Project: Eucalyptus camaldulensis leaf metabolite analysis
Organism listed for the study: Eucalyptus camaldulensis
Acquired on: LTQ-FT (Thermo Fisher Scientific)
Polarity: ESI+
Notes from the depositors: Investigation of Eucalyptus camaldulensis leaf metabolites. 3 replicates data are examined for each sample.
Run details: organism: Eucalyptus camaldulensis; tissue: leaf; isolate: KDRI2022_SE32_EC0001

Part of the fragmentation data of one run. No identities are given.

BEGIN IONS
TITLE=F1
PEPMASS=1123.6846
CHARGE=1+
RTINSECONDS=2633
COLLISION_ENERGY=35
994.570 77
1037.619 42
1065.627 999
1095.629 36
1105.655 240
END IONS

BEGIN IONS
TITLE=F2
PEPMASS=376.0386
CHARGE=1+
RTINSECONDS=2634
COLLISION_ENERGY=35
307.988 999
END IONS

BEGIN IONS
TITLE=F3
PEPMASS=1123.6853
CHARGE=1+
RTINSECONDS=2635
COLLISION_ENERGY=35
994.603 67
1037.656 36
1065.618 999
1066.595 33
1095.656 34
1105.672 241
END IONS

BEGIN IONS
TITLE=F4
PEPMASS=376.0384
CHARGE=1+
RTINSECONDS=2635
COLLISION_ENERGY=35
307.969 999
END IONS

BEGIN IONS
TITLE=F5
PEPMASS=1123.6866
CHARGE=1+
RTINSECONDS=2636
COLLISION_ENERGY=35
994.588 81
1037.647 38
1065.653 999
1066.611 38
1095.662 33
1105.639 251
END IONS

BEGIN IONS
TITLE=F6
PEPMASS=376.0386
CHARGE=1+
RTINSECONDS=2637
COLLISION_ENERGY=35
307.956 999
END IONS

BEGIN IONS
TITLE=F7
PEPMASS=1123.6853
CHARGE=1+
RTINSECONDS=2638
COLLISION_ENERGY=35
994.607 76
1037.615 37
1065.600 999
1066.598 37
1095.655 34
1105.654 235
END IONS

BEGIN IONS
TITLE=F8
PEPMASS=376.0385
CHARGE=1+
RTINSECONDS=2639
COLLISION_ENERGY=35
307.955 999
END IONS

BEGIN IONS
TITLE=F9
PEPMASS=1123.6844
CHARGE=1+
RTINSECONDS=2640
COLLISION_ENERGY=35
994.618 67
1037.616 38
1065.644 999
1066.612 39
1095.630 42
1105.636 265
END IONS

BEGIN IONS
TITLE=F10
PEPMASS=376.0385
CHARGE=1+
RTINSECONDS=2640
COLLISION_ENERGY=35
307.963 999
END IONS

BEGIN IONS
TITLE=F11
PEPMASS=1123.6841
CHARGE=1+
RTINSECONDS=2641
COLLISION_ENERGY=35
994.606 76
1037.630 37
1065.627 999
1066.602 36
1095.670 33
1105.656 243
END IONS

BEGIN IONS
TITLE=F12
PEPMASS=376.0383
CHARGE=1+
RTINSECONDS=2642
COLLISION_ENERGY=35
307.975 999
END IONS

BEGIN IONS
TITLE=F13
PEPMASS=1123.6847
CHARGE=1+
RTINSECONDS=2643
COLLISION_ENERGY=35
994.581 66
1037.590 38
1065.622 999
1066.606 38
1095.624 31
1105.669 246
END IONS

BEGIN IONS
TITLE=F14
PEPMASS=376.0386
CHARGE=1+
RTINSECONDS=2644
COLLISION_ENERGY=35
307.980 999
END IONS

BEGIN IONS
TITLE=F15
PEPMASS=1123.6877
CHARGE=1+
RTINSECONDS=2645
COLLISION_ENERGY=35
863.477 30
994.583 79
1037.629 40
1065.615 999
1066.619 41
1095.633 36
1105.677 247
END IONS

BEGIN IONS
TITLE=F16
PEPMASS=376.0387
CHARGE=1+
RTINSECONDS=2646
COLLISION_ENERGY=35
307.974 999
END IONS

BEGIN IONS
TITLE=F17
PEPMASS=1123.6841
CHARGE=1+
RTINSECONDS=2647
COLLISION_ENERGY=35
994.636 72
1037.629 34
1065.608 999
1066.630 33
1095.740 34
1105.659 244
END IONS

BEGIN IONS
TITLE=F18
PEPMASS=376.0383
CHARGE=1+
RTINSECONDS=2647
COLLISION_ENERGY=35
307.962 999
END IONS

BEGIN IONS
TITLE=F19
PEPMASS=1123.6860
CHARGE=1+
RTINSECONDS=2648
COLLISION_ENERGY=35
994.616 69
1037.670 39
1065.635 999
1066.602 32
1095.648 34
1105.678 240
END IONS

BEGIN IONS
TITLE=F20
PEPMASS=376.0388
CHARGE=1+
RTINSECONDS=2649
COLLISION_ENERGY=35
307.979 999
END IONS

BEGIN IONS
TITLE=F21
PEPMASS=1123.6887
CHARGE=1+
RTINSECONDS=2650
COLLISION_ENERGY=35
994.635 74
1037.664 37
1065.648 999
1066.614 35
1095.626 31
1105.650 255
END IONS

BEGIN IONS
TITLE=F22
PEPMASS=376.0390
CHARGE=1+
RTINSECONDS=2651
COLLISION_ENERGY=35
307.983 999
END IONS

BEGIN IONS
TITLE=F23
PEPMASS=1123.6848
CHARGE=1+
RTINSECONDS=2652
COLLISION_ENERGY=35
994.585 72
1037.631 38
1065.637 999
1066.755 40
1095.655 32
1105.667 229
END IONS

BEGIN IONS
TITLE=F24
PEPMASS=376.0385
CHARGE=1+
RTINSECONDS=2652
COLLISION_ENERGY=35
307.943 999
END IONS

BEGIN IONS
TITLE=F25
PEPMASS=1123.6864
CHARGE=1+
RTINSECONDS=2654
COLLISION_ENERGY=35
994.583 72
1037.679 40
1065.621 999
1066.735 42
1095.698 33
1105.677 256
END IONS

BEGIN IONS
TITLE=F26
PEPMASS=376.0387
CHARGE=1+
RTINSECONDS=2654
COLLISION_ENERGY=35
307.973 999
END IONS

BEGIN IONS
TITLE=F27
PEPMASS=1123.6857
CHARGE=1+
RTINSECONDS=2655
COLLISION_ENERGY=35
994.655 78
1037.600 42
1065.622 999
1066.711 38
1095.674 33
1105.649 233
END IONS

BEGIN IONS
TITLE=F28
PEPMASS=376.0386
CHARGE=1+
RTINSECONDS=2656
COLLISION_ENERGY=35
307.972 999
END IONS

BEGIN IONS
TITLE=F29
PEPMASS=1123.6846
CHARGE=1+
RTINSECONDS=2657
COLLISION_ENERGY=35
994.590 72
1037.604 37
1065.611 999
1066.602 35
1095.635 32
1105.641 240
END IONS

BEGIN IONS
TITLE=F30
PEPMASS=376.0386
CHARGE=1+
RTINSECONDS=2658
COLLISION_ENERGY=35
307.965 999
END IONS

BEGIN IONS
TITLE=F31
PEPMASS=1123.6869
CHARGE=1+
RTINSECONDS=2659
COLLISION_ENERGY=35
994.583 69
1037.654 41
1065.637 999
1066.679 43
1095.621 35
1105.634 246
END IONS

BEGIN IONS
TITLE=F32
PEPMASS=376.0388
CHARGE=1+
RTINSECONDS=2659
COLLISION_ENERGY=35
307.969 999
END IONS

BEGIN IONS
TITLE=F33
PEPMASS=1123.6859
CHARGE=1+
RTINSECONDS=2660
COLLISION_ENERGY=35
994.576 74
1037.665 39
1065.633 999
1066.600 36
1095.750 36
1105.645 240
END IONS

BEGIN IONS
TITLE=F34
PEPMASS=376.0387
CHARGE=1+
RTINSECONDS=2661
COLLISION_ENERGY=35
307.972 999
END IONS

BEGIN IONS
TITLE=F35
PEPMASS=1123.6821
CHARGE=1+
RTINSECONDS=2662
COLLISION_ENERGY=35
994.614 84
1037.616 35
1065.620 999
1066.682 41
1095.646 33
1105.666 236
END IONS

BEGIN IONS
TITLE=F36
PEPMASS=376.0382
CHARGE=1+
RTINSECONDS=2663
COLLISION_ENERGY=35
307.985 999
END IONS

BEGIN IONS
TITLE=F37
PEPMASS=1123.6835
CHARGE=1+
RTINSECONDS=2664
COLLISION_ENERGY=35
994.588 81
1037.638 44
1065.622 999
1066.681 43
1095.662 30
1105.670 236
END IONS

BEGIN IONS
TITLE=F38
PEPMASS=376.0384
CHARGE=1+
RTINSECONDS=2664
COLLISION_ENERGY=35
307.999 999
END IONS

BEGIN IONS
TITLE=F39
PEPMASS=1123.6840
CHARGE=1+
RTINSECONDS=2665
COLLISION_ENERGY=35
994.587 74
1037.646 35
1065.622 999
1066.623 35
1095.642 37
1105.672 240
END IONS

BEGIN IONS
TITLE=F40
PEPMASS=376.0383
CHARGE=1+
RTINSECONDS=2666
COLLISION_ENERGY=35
307.960 999
END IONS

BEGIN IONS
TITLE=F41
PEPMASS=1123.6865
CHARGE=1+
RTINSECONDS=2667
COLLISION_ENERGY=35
994.594 72
1037.645 39
1065.604 999
1066.688 36
1095.669 31
1105.651 239
END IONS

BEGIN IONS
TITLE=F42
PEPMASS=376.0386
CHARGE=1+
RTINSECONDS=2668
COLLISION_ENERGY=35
307.998 999
END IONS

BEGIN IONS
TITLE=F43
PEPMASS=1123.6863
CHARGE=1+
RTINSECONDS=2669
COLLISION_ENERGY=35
994.598 77
1037.612 40
1065.618 999
1095.716 32
1105.637 255
END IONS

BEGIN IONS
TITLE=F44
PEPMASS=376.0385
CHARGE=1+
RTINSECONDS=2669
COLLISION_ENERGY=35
307.981 999
END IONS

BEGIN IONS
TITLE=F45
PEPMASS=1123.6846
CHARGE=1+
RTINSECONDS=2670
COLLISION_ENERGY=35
994.577 82
1037.646 33
1065.602 999
1066.657 34
1095.632 35
1105.656 250
END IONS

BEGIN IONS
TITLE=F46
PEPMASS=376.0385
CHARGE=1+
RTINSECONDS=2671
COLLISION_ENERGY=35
307.983 999
END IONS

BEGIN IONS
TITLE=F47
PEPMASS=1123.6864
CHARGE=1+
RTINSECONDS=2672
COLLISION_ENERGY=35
994.621 80
1037.629 39
1065.615 999
1066.610 37
1095.663 35
1105.648 248
END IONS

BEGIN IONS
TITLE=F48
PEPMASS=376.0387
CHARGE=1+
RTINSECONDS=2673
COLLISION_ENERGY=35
307.939 999
END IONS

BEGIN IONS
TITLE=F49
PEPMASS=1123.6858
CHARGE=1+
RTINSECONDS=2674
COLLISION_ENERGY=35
994.583 85
1037.606 37
1065.600 999
1066.750 36
1105.625 243
END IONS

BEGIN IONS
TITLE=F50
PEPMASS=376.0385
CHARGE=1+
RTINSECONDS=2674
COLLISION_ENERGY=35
308.027 999
END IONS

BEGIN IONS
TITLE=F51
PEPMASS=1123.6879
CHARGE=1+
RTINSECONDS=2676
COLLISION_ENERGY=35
994.598 73
1037.641 38
1065.640 999
1066.603 34
1095.635 35
1105.666 242
END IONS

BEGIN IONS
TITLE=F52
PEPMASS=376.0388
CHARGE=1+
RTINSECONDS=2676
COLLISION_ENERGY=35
307.985 999
END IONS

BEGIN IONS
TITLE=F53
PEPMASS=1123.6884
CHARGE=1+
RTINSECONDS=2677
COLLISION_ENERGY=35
994.578 76
1037.640 37
1065.595 999
1066.630 31
1095.716 36
1105.676 247
END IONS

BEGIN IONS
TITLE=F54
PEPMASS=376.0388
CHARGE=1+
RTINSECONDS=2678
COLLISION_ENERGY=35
307.970 999
END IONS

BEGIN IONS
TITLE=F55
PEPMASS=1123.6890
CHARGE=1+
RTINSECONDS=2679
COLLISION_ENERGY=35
994.590 85
1037.650 35
1065.625 999
1066.609 36
1095.645 31
1105.654 241
END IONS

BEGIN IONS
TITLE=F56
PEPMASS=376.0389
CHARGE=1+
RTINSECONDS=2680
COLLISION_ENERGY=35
307.967 999
END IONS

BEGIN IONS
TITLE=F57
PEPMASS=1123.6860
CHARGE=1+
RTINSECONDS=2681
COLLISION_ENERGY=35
994.582 74
1037.610 38
1065.609 999
1066.686 37
1095.659 34
1105.681 232
END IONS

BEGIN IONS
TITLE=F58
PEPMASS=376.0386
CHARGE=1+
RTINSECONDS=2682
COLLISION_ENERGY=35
308.002 999
END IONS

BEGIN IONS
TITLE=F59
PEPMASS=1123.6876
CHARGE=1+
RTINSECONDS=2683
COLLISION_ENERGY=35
994.595 71
1037.608 40
1065.644 999
1066.627 32
1095.662 36
1105.649 241
END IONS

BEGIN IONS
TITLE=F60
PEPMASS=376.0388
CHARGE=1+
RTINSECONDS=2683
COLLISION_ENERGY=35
307.974 999
END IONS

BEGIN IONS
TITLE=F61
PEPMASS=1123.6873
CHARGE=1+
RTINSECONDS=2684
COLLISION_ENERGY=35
994.623 82
1037.648 40
1065.631 999
1066.644 37
1095.666 36
1105.657 249
END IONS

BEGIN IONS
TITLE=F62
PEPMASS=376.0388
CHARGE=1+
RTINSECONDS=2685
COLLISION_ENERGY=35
307.980 999
END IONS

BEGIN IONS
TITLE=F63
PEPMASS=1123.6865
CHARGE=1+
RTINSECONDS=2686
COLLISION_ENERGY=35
994.609 75
1037.617 40
1065.621 999
1066.691 36
1095.671 37
1105.652 242
END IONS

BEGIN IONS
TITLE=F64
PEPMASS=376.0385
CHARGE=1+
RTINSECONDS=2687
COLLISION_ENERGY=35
307.966 999
END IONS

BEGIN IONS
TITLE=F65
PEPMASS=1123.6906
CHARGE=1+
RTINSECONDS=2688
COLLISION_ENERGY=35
994.611 66
1037.622 37
1065.616 999
1066.605 35
1095.745 33
1105.659 250
END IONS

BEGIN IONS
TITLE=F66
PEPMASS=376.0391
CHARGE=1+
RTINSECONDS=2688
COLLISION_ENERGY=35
307.958 999
END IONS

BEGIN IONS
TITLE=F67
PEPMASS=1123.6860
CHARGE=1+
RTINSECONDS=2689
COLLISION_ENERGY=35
994.570 73
1037.631 48
1065.624 999
1066.612 39
1095.634 33
1105.680 257
END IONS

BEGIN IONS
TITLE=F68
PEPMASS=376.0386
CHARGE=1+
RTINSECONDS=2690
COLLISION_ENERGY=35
307.987 999
END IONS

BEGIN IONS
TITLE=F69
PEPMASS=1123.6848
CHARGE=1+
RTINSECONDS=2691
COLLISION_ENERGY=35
994.603 75
1037.593 45
1065.638 999
1066.622 37
1095.644 35
1105.658 246
END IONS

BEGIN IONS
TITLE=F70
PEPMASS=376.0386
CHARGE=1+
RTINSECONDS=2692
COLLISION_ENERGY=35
307.973 999
END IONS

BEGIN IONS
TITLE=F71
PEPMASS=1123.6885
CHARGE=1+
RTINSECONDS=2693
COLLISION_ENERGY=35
994.621 68
1037.660 40
1065.590 999
1066.640 38
1095.670 37
1105.681 240
END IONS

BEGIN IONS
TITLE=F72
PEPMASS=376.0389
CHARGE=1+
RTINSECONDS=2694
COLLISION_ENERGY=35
307.964 999
END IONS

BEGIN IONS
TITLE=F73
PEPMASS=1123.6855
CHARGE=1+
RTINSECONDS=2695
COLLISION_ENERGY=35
994.588 65
1037.669 38
1065.614 999
1095.700 31
1105.654 259
END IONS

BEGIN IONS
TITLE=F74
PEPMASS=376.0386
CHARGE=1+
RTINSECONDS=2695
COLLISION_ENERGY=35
307.987 999
END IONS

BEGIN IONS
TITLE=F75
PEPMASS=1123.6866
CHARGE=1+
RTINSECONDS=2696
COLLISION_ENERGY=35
994.600 71
1037.628 40
1065.631 999
1066.694 42
1095.679 34
1105.668 249
END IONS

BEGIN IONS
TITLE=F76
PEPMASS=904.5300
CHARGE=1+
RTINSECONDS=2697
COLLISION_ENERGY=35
340.142 156
545.294 775
653.428 446
654.381 717
662.760 163
689.607 142
706.919 241
772.970 264
788.291 189
835.915 151
857.527 197
868.466 201
885.735 999
886.483 481
END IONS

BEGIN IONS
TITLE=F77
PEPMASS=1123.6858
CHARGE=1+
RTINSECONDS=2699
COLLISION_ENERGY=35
994.602 74
1037.644 44
1065.609 999
1066.621 32
1095.635 35
1105.650 235
END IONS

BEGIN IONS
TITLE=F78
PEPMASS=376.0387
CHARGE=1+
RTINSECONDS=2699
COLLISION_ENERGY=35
307.968 999
END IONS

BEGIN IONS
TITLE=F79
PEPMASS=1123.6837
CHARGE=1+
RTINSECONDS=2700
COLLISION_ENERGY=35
994.613 71
1037.614 46
1065.637 999
1066.701 36
1095.634 37
1105.640 245
END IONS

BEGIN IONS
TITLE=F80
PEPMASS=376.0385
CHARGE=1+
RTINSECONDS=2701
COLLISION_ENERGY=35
307.944 999
END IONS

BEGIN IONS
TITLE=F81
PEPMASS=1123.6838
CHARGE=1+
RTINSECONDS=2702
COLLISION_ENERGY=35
994.606 78
1037.639 42
1065.614 999
1066.678 30
1095.682 37
1105.645 252
END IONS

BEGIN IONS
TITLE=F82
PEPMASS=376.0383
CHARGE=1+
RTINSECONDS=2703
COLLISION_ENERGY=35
307.989 999
END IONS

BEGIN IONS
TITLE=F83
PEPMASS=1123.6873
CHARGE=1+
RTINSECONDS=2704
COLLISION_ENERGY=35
994.583 79
1037.597 36
1065.588 999
1066.639 42
1095.656 34
1105.657 243
END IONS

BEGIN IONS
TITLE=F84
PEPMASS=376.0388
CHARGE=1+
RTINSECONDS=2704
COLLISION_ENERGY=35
307.952 999
END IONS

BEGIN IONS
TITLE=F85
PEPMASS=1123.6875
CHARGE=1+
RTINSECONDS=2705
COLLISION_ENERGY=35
994.591 72
1037.644 40
1065.628 999
1066.613 35
1095.619 34
1105.660 238
END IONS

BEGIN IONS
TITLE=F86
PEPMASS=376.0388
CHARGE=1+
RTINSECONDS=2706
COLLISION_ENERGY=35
307.973 999
END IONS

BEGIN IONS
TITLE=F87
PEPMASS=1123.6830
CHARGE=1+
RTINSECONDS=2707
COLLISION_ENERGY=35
994.580 74
1037.597 42
1065.603 999
1066.681 33
1095.646 36
1105.653 241
END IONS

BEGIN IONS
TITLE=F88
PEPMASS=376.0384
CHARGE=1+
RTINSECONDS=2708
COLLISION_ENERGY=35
307.982 999
END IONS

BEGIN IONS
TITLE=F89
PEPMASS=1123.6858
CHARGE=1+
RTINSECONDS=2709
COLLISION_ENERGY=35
994.581 75
1037.658 41
1065.611 999
1066.632 35
1095.655 35
1105.664 242
END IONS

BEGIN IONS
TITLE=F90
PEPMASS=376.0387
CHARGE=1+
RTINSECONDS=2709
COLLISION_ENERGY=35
307.979 999
END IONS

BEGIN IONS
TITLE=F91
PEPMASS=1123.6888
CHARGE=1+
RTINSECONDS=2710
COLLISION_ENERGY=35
994.554 74
1037.639 43
1065.604 999
1066.703 35
1095.647 39
1105.682 243
END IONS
